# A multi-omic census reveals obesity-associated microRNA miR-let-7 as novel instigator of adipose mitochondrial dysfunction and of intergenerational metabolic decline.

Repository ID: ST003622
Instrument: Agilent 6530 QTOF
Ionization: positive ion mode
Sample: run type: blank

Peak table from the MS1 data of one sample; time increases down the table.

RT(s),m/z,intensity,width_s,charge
306,975.281,2.7e3,2,1
306,470.215,2.3e3,3,-
306,1012.365,1.5e3,2,-
306,770.333,8.8e2,3,-
306,979.321,8.3e2,2,-
307,578.121,3.3e3,3,1
307,165.092,2.8e3,2,-
307,987.365,2.5e3,1,-
307,253.090,1.7e3,3,-
307,989.351,1.5e3,1,-
307,596.258,1.4e3,3,1
307,736.277,1.3e3,2,2
307,275.091,1.2e3,3,-
307,268.564,1.1e3,2,-
307,744.793,7.3e2,2,-
307,495.178,3.5e3,3,1
307,536.123,3.2e3,3,-
307,1041.294,1.8e3,3,-
307,213.055,1.4e3,4,-
307,1018.309,1.4e3,3,-
307,544.130,1.1e3,2,-
307,254.083,3.1e3,3,2
307,553.161,2.7e3,2,-
307,535.123,2.5e3,3,-
307,270.065,2.1e3,3,-
307,541.115,1.2e3,2,-
307,695.262,1.1e3,7,-
307,554.142,9.6e2,2,-
308,615.275,2.6e3,3,-
308,605.106,1.4e3,4,-
308,697.258,1.3e3,4,-
308,651.242,1.1e3,4,-
308,294.205,1.5e3,4,-
308,770.341,1.3e3,8,-
308,1032.333,1.2e3,3,-
308,307.096,1.0e3,4,-
308,791.319,3.0e3,1,-
308,263.075,1.6e3,20,-
308,646.282,1.3e3,7,-
308,216.161,9.6e2,1,-
308,634.309,8.2e2,7,-
309,763.266,1.3e3,1,-
309,339.136,1.2e3,1,-
309,348.217,9.5e2,2,-
309,717.247,9.3e2,2,-
309,211.108,1.9e3,4,-
309,180.160,1.7e3,3,-
309,45.034,1.1e3,3,-
309,1047.364,8.6e2,2,-
309,519.187,2.5e3,2,-
309,155.046,9.0e2,4,-
310,276.096,3.3e3,3,-
310,769.339,3.0e3,8,-
310,597.189,2.3e3,2,-
310,89.060,2.0e3,3,-
310,293.074,8.7e2,2,-
310,552.366,8.6e2,2,-
310,683.287,8.2e2,4,-
310,622.150,2.5e3,3,1
310,275.100,2.0e3,3,-
310,579.149,2.0e3,3,-
310,640.282,1.5e3,3,-
310,213.052,9.8e2,3,-
310,101.088,9.6e2,2,-
310,232.096,9.0e2,2,-
310,288.578,8.9e2,2,-
310,290.083,8.9e2,2,-
310,580.150,2.4e3,3,-
310,726.314,2.0e3,8,-
310,813.361,1.6e3,5,-
311,290.577,9.3e2,1,-
311,764.381,3.4e3,7,1
311,649.132,1.6e3,3,-
311,439.337,1.1e3,3,-
311,690.311,1.0e3,5,1
311,184.986,7.7e2,3,-
311,808.405,1.7e3,7,-
311,765.383,1.5e3,5,1
311,704.297,8.3e2,3,-
311,195.993,8.1e2,5,-
311,416.185,7.8e2,3,-
312,101.081,1.1e3,3,-
312,613.218,3.0e3,2,1
312,563.213,2.7e3,1,-
312,666.175,1.6e3,3,-
312,684.306,1.2e3,3,-
312,814.362,7.3e2,5,-
313,558.265,2.4e3,2,1
313,613.213,2.4e3,3,1
313,298.109,2.3e3,3,-
313,624.175,2.0e3,3,-
313,641.214,1.8e3,2,-
313,693.160,1.7e3,2,-
313,297.116,1.5e3,2,-
313,307.105,1.4e3,2,-
313,360.167,1.1e3,2,-
313,312.590,8.8e2,2,-
313,106.088,8.4e2,3,-
313,309.227,1.2e3,3,-
313,809.409,7.7e2,7,-
